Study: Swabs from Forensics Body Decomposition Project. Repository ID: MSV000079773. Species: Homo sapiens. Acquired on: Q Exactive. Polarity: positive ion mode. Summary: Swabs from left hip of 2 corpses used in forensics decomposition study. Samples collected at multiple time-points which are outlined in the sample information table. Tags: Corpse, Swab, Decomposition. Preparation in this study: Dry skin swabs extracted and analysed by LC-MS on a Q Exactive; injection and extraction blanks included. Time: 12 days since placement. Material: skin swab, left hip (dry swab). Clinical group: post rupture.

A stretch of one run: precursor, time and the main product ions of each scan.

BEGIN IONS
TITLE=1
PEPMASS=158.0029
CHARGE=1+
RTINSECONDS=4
78.9976 6
97.0080 36
106.9922 44
113.9652 10
116.0708 8
125.0026 100
128.9508 17
131.9742 10
135.9455 8
146.9612 12
END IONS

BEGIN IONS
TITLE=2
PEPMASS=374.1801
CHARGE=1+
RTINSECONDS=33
86.0969 4
87.0445 3
103.0393 4
120.0810 100
121.0843 10
149.0596 3
163.0964 8
166.0862 100
167.0897 12
209.1019 8
END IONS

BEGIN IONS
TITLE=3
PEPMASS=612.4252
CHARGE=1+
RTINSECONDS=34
89.1086 9
112.0879 6
120.0810 100
140.0700 52
166.0863 99
210.0530 7
253.0698 23
285.0087 7
297.0966 8
440.8982 5
END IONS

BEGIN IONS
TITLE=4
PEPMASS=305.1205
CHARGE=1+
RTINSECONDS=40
86.0980 46
110.0731 30
132.1041 14
157.1360 15
159.0921 16
185.1316 17
187.1476 17
231.0878 100
273.0994 57
289.1281 13
END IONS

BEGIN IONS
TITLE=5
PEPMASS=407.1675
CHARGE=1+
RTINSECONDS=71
89.0602 89
98.9847 8
124.9999 100
133.0860 54
169.0259 36
177.1148 8
188.0732 5
213.0522 8
257.0827 7
283.1176 5
END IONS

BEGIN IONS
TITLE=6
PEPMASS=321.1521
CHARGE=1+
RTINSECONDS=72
207.0539 2
303.1412 100
304.1445 17
305.1465 2
321.1518 64
END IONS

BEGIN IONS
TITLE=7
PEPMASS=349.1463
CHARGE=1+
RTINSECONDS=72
120.0817 1
138.0567 2
217.1072 2
275.0825 1
275.1098 16
276.1177 2
327.1682 3
331.1046 2
333.1571 2
349.1465 100
END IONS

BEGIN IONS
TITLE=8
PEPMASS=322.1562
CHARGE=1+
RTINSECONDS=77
120.0809 2
166.0864 1
207.0542 2
277.0949 3
303.0934 3
303.1085 5
303.1411 100
304.1445 43
305.1463 8
322.1562 28
END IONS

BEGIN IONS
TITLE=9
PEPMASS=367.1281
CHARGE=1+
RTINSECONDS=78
163.0278 6
189.0436 5
207.0539 14
233.0694 19
251.0843 11
277.0956 28
278.0988 4
321.1218 100
322.1254 15
339.2200 6
END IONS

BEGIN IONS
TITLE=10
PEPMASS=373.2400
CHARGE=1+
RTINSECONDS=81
86.0615 10
86.0978 100
129.1040 8
140.0699 8
147.0782 12
161.0945 19
185.1647 45
199.1833 22
213.1597 24
227.1788 11
END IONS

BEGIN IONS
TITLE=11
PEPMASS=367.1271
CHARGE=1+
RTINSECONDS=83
163.0299 5
189.0434 4
207.0537 13
233.0693 18
251.0798 12
277.0955 26
278.0987 4
321.1217 100
322.1252 16
323.1262 3
END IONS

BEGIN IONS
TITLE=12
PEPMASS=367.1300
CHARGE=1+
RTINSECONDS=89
163.0276 5
189.0432 5
207.0538 14
233.0693 20
251.0799 13
277.0954 29
278.0987 4
321.1216 100
322.1249 17
323.1257 2
END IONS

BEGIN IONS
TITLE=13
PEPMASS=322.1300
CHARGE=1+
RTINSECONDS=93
120.0809 2
163.0280 2
207.0541 3
233.0692 3
251.0841 2
277.0957 4
303.1411 100
304.1116 2
304.1443 39
305.1460 8
END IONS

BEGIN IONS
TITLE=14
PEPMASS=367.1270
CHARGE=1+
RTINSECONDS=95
163.0278 5
189.0462 4
207.0539 13
233.0694 18
251.0798 11
277.0955 25
278.0993 3
321.1216 100
322.1252 17
348.1702 4
END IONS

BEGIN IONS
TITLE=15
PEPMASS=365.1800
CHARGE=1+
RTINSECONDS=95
163.0274 5
189.0431 4
207.0538 12
233.0694 19
251.0796 13
277.0953 26
321.1216 100
347.1672 84
348.1704 16
365.1778 91
END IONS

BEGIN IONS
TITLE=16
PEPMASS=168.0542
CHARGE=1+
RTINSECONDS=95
84.9602 10
113.0361 9
116.9663 12
117.0386 11
126.0438 50
139.0515 100
146.0410 18
148.0567 13
160.0567 18
168.0542 73
END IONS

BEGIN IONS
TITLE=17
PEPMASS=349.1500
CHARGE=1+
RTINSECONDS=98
221.0695 2
259.1147 5
261.1316 2
273.0943 2
277.0964 3
291.0751 2
317.1203 100
318.1237 17
319.1155 5
349.1451 27
END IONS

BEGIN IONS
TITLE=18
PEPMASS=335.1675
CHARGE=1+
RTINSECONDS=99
303.1410 100
304.1443 17
305.1459 2
317.1204 1
335.1671 44
END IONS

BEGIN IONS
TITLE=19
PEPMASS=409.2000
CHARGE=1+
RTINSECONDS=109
86.0969 2
233.0694 3
251.0794 2
277.0956 4
321.1219 3
365.1478 24
391.1934 77
392.1964 18
393.1977 2
409.2039 100
END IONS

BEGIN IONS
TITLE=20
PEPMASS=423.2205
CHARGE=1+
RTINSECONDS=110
84.0821 1
86.0978 3
136.0773 1
213.1265 1
347.1735 2
405.1218 1
405.1723 21
406.1759 5
407.1795 1
423.2218 100
END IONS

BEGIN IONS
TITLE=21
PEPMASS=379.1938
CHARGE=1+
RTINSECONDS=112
207.0540 2
233.0691 3
251.0800 2
277.0954 5
321.1289 1
347.1672 100
348.1706 21
349.1729 3
361.1461 5
END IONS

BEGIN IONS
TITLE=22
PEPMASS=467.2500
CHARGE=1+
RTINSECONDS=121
86.0978 2
161.1324 3
201.1989 1
347.0593 1
349.0756 1
391.1934 2
407.0867 1
449.1987 16
450.2024 4
467.2479 100
END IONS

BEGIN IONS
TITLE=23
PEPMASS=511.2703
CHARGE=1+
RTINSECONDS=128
81.0712 1
86.0970 3
173.0947 1
213.1268 1
228.1367 1
309.1158 1
435.2292 1
493.2251 10
494.2295 3
511.2737 100
END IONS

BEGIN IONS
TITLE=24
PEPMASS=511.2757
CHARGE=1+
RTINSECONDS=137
81.0712 1
86.0971 2
89.0603 2
103.0404 1
133.0873 1
453.2258 1
479.2459 64
480.2491 16
481.2542 3
511.2736 100
END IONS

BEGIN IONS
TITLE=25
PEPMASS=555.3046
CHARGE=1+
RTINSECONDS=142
79.0555 1
81.0348 1
83.0505 1
86.0970 2
89.0611 1
435.1198 1
523.2721 55
524.2753 17
525.2785 2
555.3013 100
END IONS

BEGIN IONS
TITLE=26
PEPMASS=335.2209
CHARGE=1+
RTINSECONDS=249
81.0704 19
93.0703 13
95.0859 17
105.0702 13
109.1014 17
119.0857 11
121.0648 13
317.2103 17
318.2481 12
335.2253 100
END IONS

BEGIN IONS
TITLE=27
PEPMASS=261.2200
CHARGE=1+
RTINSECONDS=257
81.0704 47
93.0703 50
95.0859 55
105.0701 59
107.0858 37
109.1015 38
121.0649 100
121.1013 40
133.1012 35
243.2103 59
END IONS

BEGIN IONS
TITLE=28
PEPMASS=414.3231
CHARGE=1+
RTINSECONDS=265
95.0847 6
100.0748 8
118.0864 11
123.0805 13
175.1479 4
222.1487 8
258.1697 100
259.1730 17
315.1410 7
414.3228 18
END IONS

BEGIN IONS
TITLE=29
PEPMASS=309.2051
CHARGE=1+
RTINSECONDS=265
81.0704 66
93.0702 58
95.0859 54
107.0857 49
121.1012 64
133.1010 43
135.1167 50
273.1844 96
291.1948 100
309.2037 63
END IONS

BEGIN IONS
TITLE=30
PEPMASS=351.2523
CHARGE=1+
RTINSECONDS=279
81.0704 100
93.0703 88
95.0859 91
105.0702 56
107.0857 69
119.0856 62
147.1167 59
161.1323 71
259.2053 71
277.2157 59
END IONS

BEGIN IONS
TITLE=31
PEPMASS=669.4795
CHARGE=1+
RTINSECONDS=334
81.0705 2
87.0445 2
89.0602 16
95.0859 2
133.0859 9
177.1120 2
255.2316 100
256.2349 19
311.2720 1
589.4276 1
END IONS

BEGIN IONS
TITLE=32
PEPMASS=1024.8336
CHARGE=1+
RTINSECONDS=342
87.0445 3
89.0601 10
95.0859 2
133.0858 6
283.2626 100
284.2659 27
285.2687 3
311.2938 79
312.2970 17
1024.8269 3
END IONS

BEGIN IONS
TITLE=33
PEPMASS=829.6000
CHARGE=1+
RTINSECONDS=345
83.0860 4
87.0445 5
89.0601 34
133.0858 20
177.1119 6
283.2626 26
284.2660 7
309.2782 100
310.2815 41
311.2845 5
END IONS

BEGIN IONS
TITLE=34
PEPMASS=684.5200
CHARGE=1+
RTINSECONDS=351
87.0445 1
89.0601 15
133.0859 10
177.1119 3
297.2783 100
298.2816 24
299.2846 2
END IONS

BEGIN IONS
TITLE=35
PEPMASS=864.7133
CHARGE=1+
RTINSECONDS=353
89.0602 3
95.0859 1
133.0859 2
255.2315 13
256.2349 2
283.2627 100
284.2660 20
311.2939 13
312.2972 3
864.7125 2
END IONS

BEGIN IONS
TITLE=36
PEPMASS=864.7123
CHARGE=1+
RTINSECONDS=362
89.0601 1
95.0859 1
255.2315 22
256.2349 4
283.2628 100
284.2661 20
311.2939 20
312.2971 5
864.7131 3
END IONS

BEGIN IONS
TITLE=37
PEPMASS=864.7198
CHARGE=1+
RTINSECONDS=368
87.0447 3
89.0602 6
133.0860 4
255.2315 24
256.2350 4
283.2628 100
284.2661 19
311.2940 26
312.2973 6
864.7148 3
END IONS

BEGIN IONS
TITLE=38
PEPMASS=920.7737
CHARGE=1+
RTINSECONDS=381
81.0705 1
89.0602 2
95.0859 1
133.0860 1
283.2627 11
284.2661 3
311.2941 100
312.2974 24
313.3006 2
920.7764 2
END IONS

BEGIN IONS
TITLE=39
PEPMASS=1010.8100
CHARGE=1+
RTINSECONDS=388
89.0602 10
269.2471 44
270.2508 8
283.2627 100
284.2660 18
297.2783 91
298.2815 18
311.2939 72
312.2973 12
1010.8074 7
END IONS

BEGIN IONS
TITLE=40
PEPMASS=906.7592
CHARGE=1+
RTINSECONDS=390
89.0602 5
283.2627 22
284.2658 4
297.2784 93
298.2819 19
309.2798 3
311.2939 100
312.2974 25
325.3093 8
906.7624 7
END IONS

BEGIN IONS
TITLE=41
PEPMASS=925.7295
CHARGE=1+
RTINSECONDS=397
89.0610 1
283.2624 1
284.2706 1
311.2945 3
312.2973 3
313.3004 3
314.3034 1
641.4587 2
642.4656 1
925.7299 100
END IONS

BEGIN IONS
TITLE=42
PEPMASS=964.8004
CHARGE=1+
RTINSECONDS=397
89.0601 2
95.0859 2
105.0007 2
269.2470 6
283.2626 15
297.2781 12
311.2939 100
312.2972 21
339.3248 2
964.8116 2
END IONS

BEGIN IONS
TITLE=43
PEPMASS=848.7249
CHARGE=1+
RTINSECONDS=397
81.0703 2
83.0860 1
85.1017 2
89.0602 2
95.0860 2
133.0858 1
283.2627 95
284.2660 19
311.2939 100
312.2972 20
END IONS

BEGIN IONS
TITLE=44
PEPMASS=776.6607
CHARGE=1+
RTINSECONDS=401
85.1025 5
89.0601 15
133.0859 7
281.2471 50
282.2505 11
283.2623 8
309.2782 100
310.2816 24
311.2934 13
776.6672 7
END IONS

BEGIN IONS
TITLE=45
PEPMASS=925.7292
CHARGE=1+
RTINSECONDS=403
89.0601 1
283.2626 1
284.2661 1
311.2938 5
312.2972 3
313.2999 1
314.3029 1
641.4589 2
642.4614 1
925.7302 100
END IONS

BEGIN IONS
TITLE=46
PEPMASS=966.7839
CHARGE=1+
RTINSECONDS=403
89.0602 7
269.2471 53
270.2505 11
283.2628 100
284.2661 19
297.2781 88
298.2816 18
309.2783 8
311.2939 65
312.2973 17
END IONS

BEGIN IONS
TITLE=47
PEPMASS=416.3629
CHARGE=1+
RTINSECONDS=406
123.0808 2
150.0674 20
151.0753 100
152.0788 14
164.0831 3
177.0909 9
191.1064 23
192.1097 4
205.1223 4
416.3642 56
END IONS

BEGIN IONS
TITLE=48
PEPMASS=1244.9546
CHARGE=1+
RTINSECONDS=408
81.0705 3
89.0601 4
95.0859 3
117.0910 2
133.0858 3
283.2628 100
284.2661 16
311.2940 99
312.2973 18
1244.9517 2
END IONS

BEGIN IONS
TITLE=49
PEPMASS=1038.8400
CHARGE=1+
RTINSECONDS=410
81.0704 4
89.0602 5
95.0859 5
133.0861 4
283.2633 8
297.2784 92
298.2819 18
311.2940 100
312.2973 21
1038.8420 5
END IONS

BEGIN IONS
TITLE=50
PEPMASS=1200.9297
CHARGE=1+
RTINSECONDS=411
81.0704 3
87.0445 3
89.0602 5
95.0859 4
117.0910 2
283.2628 100
284.2663 17
311.2941 100
312.2974 20
1200.9291 2
END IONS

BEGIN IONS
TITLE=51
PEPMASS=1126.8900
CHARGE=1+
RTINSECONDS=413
81.0705 4
89.0602 5
95.0861 4
283.2629 19
297.2784 92
298.2817 17
311.2940 100
312.2974 20
325.3102 8
1126.9011 4
END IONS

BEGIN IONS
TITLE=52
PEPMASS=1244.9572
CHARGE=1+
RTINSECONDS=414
81.0705 3
85.1018 3
89.0602 5
95.0860 3
133.0861 4
283.2628 100
284.2661 17
309.2787 5
311.2940 91
312.2973 18
END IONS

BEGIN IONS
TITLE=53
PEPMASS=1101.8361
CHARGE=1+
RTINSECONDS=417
98.9845 2
115.0770 1
117.0911 2
200.2372 1
311.2940 3
312.2973 4
313.3006 2
817.5642 4
818.5632 2
1101.8350 100
END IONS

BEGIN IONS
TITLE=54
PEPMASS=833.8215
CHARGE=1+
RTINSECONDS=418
89.0602 3
101.0601 3
200.2372 100
201.2405 14
269.2471 12
270.3150 3
283.2629 19
297.2781 14
311.2940 15
312.2973 3
END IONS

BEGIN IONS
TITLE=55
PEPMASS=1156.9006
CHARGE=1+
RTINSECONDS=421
81.0704 2
89.0601 4
95.0859 3
117.0911 2
133.0860 2
283.2628 100
284.2661 18
311.2940 98
312.2972 20
1156.9014 3
END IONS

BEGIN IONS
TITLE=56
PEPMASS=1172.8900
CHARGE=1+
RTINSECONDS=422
81.0706 3
87.0446 2
89.0603 4
95.0859 4
255.2314 16
256.2347 3
283.2627 100
284.2662 17
311.2939 17
312.2978 3
END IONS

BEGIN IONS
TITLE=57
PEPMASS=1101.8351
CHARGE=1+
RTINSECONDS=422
89.0611 1
117.0912 2
175.1334 1
309.2839 1
311.2939 2
312.2974 3
313.3001 2
817.5643 3
818.5656 2
1101.8350 100
END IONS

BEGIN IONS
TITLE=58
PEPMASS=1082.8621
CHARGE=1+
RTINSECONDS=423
89.0602 4
283.2627 24
284.2662 4
297.2783 95
298.2816 19
311.2939 100
312.2972 20
325.2732 8
325.3100 7
1082.8658 4
END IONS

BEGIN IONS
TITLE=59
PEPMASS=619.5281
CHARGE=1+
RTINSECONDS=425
81.0705 91
83.0861 52
95.0859 100
97.1015 51
109.1027 64
121.1013 41
135.1186 40
527.4819 46
601.5178 98
602.5211 46
END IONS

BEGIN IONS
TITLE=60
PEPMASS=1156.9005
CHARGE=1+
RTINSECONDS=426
81.0704 2
83.0860 2
89.0601 3
95.0859 3
283.2626 100
284.2660 18
309.2783 2
311.2938 96
312.2971 18
1156.9001 2
END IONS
